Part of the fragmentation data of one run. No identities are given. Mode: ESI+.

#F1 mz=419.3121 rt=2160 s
85.066=258
113.153=161
127.025=950
141.092=191
149.011=78
166.941=36
247.206=22
261.132=199
274.177=72
275.064=999
279.144=109
289.099=167
293.101=753
307.223=59
401.259=62
402.119=25
419.318=23

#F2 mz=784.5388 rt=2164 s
183.994=101
266.255=27
311.178=32
329.202=116
364.220=437
403.214=104
421.253=837
599.551=28
643.496=999
725.539=43
766.525=344

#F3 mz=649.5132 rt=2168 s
124.999=64
184.072=999
185.076=283
186.076=130

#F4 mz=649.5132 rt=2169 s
184.040=999
185.022=387
186.030=167
631.528=189

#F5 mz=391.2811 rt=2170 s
113.087=317
148.930=995
166.933=191
260.008=28
261.155=144
279.108=999
289.227=28
373.340=44

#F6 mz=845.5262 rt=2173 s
95.086=36
98.984=31
107.085=28
120.966=69
173.020=28
184.072=999
185.076=130
311.235=28
337.271=49
338.275=54
363.286=136
385.270=66
387.286=81
389.292=39
410.270=36
458.239=27
599.479=39
617.485=27
662.479=88
673.514=126
765.570=29
845.526=302

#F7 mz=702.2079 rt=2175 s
183.976=999
185.034=205
223.066=124
281.067=65
297.062=65
314.996=29
339.255=53
355.014=144
364.312=108
371.032=351
429.067=363
445.061=697
447.134=26
463.062=48
519.221=58
599.423=43
643.396=85
651.169=53
667.065=554
683.466=40
684.565=185
685.621=67

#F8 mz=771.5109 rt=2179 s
135.115=34
155.009=35
175.118=31
184.072=999
185.075=112
202.110=32
337.272=166
385.087=32
406.416=31
525.463=48
543.477=47
571.209=29
581.475=38
599.499=294
673.540=56
745.796=28

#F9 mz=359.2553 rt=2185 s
91.054=181
93.069=213
95.085=189
105.069=170
107.085=152
109.101=101
117.069=135
119.085=235
121.100=154
129.054=228
131.085=209
133.101=152
135.116=84
145.100=160
147.116=100
159.116=155
173.131=83
185.131=70
201.162=135
267.209=122
285.220=97
359.260=999

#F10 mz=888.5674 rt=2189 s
90.118=66
124.937=214
142.947=90
176.990=108
184.072=649
198.972=124
246.263=67
307.355=71
485.202=247
487.217=567
503.212=127
505.226=279
509.201=999
511.215=360
527.212=338
529.225=121
549.173=64
585.972=70
666.731=69
700.015=67
780.778=67
815.387=106

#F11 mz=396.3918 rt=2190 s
97.085=138
106.117=123
123.047=205
209.091=246
225.137=130
250.148=139
256.178=260
267.097=150
323.313=205
326.169=174
333.267=151
334.378=126
336.239=308
337.152=170
341.188=166
351.333=304
352.151=176
353.416=159
361.057=224
368.365=386
378.345=845
379.324=999

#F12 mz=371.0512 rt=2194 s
129.040=54
147.038=45
160.994=30
194.971=250
241.171=81
259.170=175
286.953=21
295.012=141
311.048=111
312.721=30
328.938=999
329.947=52
352.416=49
353.078=294
354.366=36
355.025=208

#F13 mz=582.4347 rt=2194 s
104.107=498
105.110=139
124.999=53
184.072=999
185.076=333
186.077=224
399.372=27
521.296=26
564.426=63
582.435=28

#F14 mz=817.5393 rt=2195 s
184.012=66
219.092=84
339.282=22
457.262=20
459.278=48
460.319=72
479.284=111
480.245=145
481.262=65
482.323=44
547.487=23
551.416=54
576.255=360
577.242=616
632.309=297
633.369=999
688.645=56
689.398=169
759.383=71
782.470=50
800.625=114
801.550=29

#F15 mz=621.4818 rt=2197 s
159.059=39
209.045=32
211.071=37
215.146=41
237.145=74
239.155=33
241.135=103
243.138=34
271.130=169
279.111=60
293.211=38
311.213=255
313.298=34
335.205=191
367.215=42
385.238=28
433.210=113
453.193=38
509.133=393
565.234=999
566.210=41
603.456=65

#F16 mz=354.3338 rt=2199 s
97.064=21
103.044=999
111.042=24
125.139=28
175.066=645
211.168=33
266.966=62
301.257=33
319.249=203
336.341=320
337.275=958

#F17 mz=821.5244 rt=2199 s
95.085=55
98.984=50
119.085=39
184.072=999
185.076=121
295.242=51
313.252=91
331.262=49
337.272=550
369.274=55
386.167=141
387.288=286
593.489=65
604.331=143
637.466=55
638.480=240
649.515=331
667.521=45
723.553=72
741.557=45
762.462=39
821.527=247

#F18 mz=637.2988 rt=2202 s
184.072=42
337.022=77
393.083=155
469.114=56
525.177=408
581.239=999
637.300=135

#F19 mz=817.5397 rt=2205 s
120.966=96
124.998=26
163.111=249
184.072=974
185.076=118
186.077=31
195.002=94
219.173=999
337.272=39
339.287=157
359.256=74
361.269=40
381.237=107
457.230=103
459.245=149
461.194=24
479.214=145
481.230=122
645.475=26

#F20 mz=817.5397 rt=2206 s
184.013=122
219.138=98
381.265=36
457.250=132
459.220=297
460.274=27
461.241=23
463.310=25
479.196=448
480.481=27
481.229=160
576.263=839
632.267=999
644.808=28
645.523=89
687.480=26
688.422=188
799.506=160
800.573=22

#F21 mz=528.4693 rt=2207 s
195.122=80
255.159=65
271.146=116
297.122=70
309.236=136
328.293=72
349.404=115
353.310=87
354.119=91
375.094=65
387.312=332
453.485=91
465.297=204
468.360=109
469.522=92
470.512=474
472.333=150
483.415=328
493.361=137
510.437=551
511.380=999
512.218=83

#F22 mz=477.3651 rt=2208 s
155.135=110
193.017=139
208.174=71
213.023=136
253.127=105
290.098=70
310.192=72
349.120=105
389.290=118
402.082=158
417.173=264
419.169=321
420.852=100
425.378=125
432.240=179
433.214=83
441.370=253
445.443=110
459.321=999
460.235=608
460.872=123
461.533=91

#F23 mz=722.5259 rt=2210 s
183.937=351
450.265=100
468.268=898
478.275=115
496.305=999
497.340=27
539.508=21
663.411=143
704.561=93
722.535=58

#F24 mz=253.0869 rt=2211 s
95.124=24
112.120=27
138.159=257
151.130=23
154.163=21
178.144=143
181.076=31
182.207=27
193.017=67
194.171=39
195.159=124
196.187=713
197.245=23
210.211=59
211.027=227
217.138=51
221.274=29
225.003=22
234.018=21
235.185=999
236.174=420
237.034=40

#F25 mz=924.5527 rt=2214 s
264.272=768
282.239=113
387.114=163
502.595=999
503.553=123
520.473=780
637.396=118
664.547=221
686.361=190
739.667=545
763.537=145
780.396=107
837.451=535
838.315=128
839.468=260
850.418=111
861.487=120
864.533=196
865.438=99
866.686=102
906.682=295
907.414=210

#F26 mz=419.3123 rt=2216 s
71.098=98
85.103=214
113.133=74
127.078=614
141.072=75
149.020=51
261.072=140
275.056=999
279.233=34
289.029=178
293.193=184
307.237=32
401.273=32

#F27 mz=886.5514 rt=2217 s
184.094=64
261.933=22
485.251=29
503.386=38
505.252=35
506.465=22
509.330=48
519.465=26
582.102=28
603.375=23
626.506=51
696.554=22
701.659=128
810.677=27
826.630=85
827.585=43
828.676=32
850.630=999
856.368=26
868.581=279
869.634=34
877.357=33

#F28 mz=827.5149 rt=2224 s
121.100=23
155.010=31
184.072=999
185.076=102
311.234=28
363.286=64
385.267=24
599.475=27
673.513=20
827.515=157

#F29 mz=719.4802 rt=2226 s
183.946=999
184.988=129
195.141=49
211.181=60
334.186=139
386.298=111
479.285=59
481.282=45
519.434=40
545.448=64
547.521=287
578.613=174
606.349=65
621.598=67
645.325=67
659.355=41
660.390=66
661.433=48
701.446=464
702.329=77
703.070=57
710.999=45

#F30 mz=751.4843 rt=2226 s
124.999=21
184.072=999
185.076=138
267.209=40
285.220=48
313.272=152
359.256=52

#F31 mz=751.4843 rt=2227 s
184.007=857
185.077=138
267.271=189
285.209=138
313.219=606
359.237=602
364.381=65
365.118=47
387.330=65
388.321=68
449.303=164
450.387=57
467.480=34
477.299=44
521.846=37
523.149=102
524.273=38
551.356=45
597.492=109
627.671=93
692.468=35
733.460=999

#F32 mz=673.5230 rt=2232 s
184.067=999
490.408=68
613.413=71
614.430=550
655.526=116

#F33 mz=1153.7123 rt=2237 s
264.161=122
265.259=46
502.421=153
503.469=85
504.332=53
505.373=42
520.616=328
521.588=197
522.580=69
672.486=53
682.544=105
683.519=134
700.543=74
749.402=43
815.510=49
844.661=116
845.624=611
846.659=999
925.602=51
1068.995=71
1135.197=214
1135.908=345

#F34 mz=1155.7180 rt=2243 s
256.228=344
274.956=288
445.283=248
520.483=632
522.145=269
672.581=279
684.822=382
700.524=314
702.726=263
728.592=262
845.638=267
846.601=822
847.683=697
848.705=402
863.643=256
951.868=389
964.190=288
1058.498=650
1092.325=309
1095.560=760
1134.230=265
1137.881=999

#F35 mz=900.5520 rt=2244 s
162.877=30
163.976=29
166.937=31
184.072=468
185.076=32
261.743=29
271.289=26
286.988=283
297.012=26
314.898=25
359.075=25
440.168=32
485.201=356
509.205=91
572.219=85
589.270=32
636.634=25
778.375=30
808.334=31
813.438=999
814.436=46
886.245=25

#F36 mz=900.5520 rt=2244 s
184.058=24
287.009=215
314.159=27
485.199=28
572.294=91
573.487=38
593.018=32
599.551=34
601.610=63
603.713=50
628.290=21
637.546=29
672.445=42
715.785=66
739.529=55
813.481=999
814.508=290
815.591=53
840.461=22
841.551=39
882.539=100
883.834=120

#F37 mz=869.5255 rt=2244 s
125.000=32
146.981=32
184.072=999
185.075=115
295.237=20
311.236=39
385.272=61
387.287=77
697.520=21
869.522=102

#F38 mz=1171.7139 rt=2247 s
309.087=65
609.201=223
650.707=115
803.470=155
816.290=276
846.222=131
849.585=424
857.610=220
880.649=999
914.301=54
927.730=153
949.499=394
963.723=331
965.697=180
1009.563=193
1028.582=172
1059.671=82
1077.665=141
1082.651=266
1085.313=126
1112.177=553
1153.922=555

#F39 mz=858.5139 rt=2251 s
597.660=21
598.470=140
671.597=105
672.462=152
673.510=999
840.535=21

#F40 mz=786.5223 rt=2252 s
183.988=999
184.938=34
329.255=47
422.285=20
465.494=23
601.564=111
645.599=189
727.490=41
743.516=35
768.633=135

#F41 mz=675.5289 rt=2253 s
124.999=28
184.072=999
185.076=277
186.076=125

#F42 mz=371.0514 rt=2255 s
129.001=57
147.052=52
160.933=22
194.988=263
203.123=21
237.118=20
241.164=64
259.094=167
268.834=39
286.894=21
294.969=121
311.089=145
312.345=27
313.080=28
314.343=22
329.003=999
353.108=216
354.124=21
355.122=100

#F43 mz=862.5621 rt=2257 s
184.015=47
502.571=24
520.597=291
538.482=88
568.388=27
624.518=24
655.656=24
677.556=91
682.599=27
775.527=46
788.651=21
802.664=37
803.514=109
804.823=20
826.594=22
844.651=999
845.621=34

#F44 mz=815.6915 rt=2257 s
184.012=999
185.161=38
598.611=80
629.747=36
630.583=231
643.548=71
644.466=22
756.518=28
757.586=30
771.861=23
797.648=286
798.582=43

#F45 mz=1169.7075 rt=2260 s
271.123=70
554.538=411
619.119=61
716.601=73
779.667=50
839.436=150
847.435=202
878.619=999
913.383=133
917.475=113
928.788=229
966.857=54
968.841=323
969.563=71
1000.783=159
1007.462=87
1099.776=211
1109.534=140
1113.628=144
1114.625=150
1139.549=105
1161.221=244

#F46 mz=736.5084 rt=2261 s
184.013=999
185.007=249
186.063=129
376.101=21
497.389=42
498.448=25
595.544=63
718.594=84
719.450=26

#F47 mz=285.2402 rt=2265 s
193.175=24
211.196=53
217.170=25
225.006=25
229.236=21
235.159=101
253.171=999
267.146=159
271.207=78

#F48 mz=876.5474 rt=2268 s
572.340=66
577.571=140
578.371=53
596.244=51
603.514=116
673.638=29
687.441=41
690.741=36
691.700=250
693.584=34
714.789=43
730.542=34
735.809=54
756.600=47
789.467=999
790.485=332
802.480=36
816.504=117
817.669=45
832.423=31
858.757=227
859.721=62

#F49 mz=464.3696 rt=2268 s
112.943=231
124.999=974
126.920=246
149.022=739
158.926=261
171.137=539
171.824=303
184.072=999
184.144=241
219.177=242
351.684=237
385.214=238

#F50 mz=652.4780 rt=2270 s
124.999=24
184.072=999
185.076=291
186.076=154

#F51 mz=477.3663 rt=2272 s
184.207=84
239.112=136
246.124=77
307.226=87
347.306=182
396.227=211
403.077=188
403.907=141
417.357=202
418.156=105
419.191=400
420.228=102
421.268=294
431.338=103
432.321=905
433.219=105
442.347=147
445.424=158
459.458=999
460.400=258
468.379=112
469.455=146

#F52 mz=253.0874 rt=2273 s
59.062=34
109.144=23
121.121=20
138.037=192
154.139=23
155.082=29
169.124=37
178.081=68
193.128=40
194.188=31
195.055=64
196.084=386
196.993=36
207.245=25
210.124=25
210.958=142
217.153=128
221.136=37
235.143=999
236.131=273
236.804=26

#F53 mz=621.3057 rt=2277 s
271.158=23
321.043=22
335.231=27
377.094=51
433.169=25
509.179=152
565.216=999
566.040=30
591.377=25
603.476=36

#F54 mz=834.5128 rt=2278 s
184.028=34
647.522=108
648.489=177
649.487=999
672.503=32
736.620=25
747.546=22
775.558=21

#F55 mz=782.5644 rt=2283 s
183.966=368
597.499=999
598.156=29
599.616=22
641.596=121
723.509=171
764.645=75
765.666=26

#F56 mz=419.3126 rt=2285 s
85.079=166
99.108=25
113.113=61
127.066=522
141.036=75
148.953=83
261.054=183
275.050=999
279.103=25
289.183=148
293.135=195
307.251=25
401.305=38

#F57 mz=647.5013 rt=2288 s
145.139=25
157.048=34
171.142=28
184.006=999
185.116=31
201.075=20
269.210=46
293.195=20
319.243=22
337.253=99
361.253=287
506.478=23
629.489=160
630.306=26

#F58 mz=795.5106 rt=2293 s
91.053=25
95.086=45
97.101=27
104.107=38
106.892=31
167.924=28
184.072=999
185.075=138
197.836=28
227.177=32
257.245=55
269.225=51
293.225=100
311.234=177
313.272=826
385.271=265
411.191=27
421.966=32
434.233=47
591.499=28
713.805=25
758.697=29

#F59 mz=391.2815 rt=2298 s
113.086=320
148.977=859
167.014=157
233.135=26
261.166=164
279.106=999
331.276=28
373.252=91
374.169=35

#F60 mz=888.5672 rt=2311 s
485.272=506
497.137=312
511.251=999
584.180=458
586.434=355
607.629=219
672.158=209
703.518=859
714.476=233
732.517=248
748.582=271
790.590=221
801.566=256
814.588=383
815.506=448
828.543=301
829.523=660
836.590=316
852.843=252
858.914=329
870.063=257
870.672=997

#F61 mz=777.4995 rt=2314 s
95.085=24
124.999=36
129.054=51
155.009=49
184.072=999
185.076=126
185.131=25
199.147=33
211.146=24
213.162=57
227.178=37
267.209=31
269.225=101
283.240=54
293.225=234
311.235=325
313.272=526
329.246=30
367.260=51
385.271=434
449.263=29
777.499=77

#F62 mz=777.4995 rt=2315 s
184.029=82
185.083=24
269.148=48
293.140=177
311.182=230
313.208=294
367.302=33
385.207=999
386.078=34
449.268=89
465.248=28
592.678=22
636.595=26
653.509=22
759.512=548
760.320=27

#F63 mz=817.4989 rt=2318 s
120.965=60
176.991=20
184.072=347
185.076=45
195.002=139
313.272=201
351.215=39
353.264=31
385.271=107
407.253=39
415.220=93
433.230=999
487.211=28
505.228=56

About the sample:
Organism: Mus musculus
Preparation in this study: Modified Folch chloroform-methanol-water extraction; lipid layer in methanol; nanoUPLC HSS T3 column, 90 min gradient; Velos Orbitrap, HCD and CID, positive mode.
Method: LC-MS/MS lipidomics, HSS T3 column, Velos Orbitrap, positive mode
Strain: C57BL/6J
Material: lung
Title: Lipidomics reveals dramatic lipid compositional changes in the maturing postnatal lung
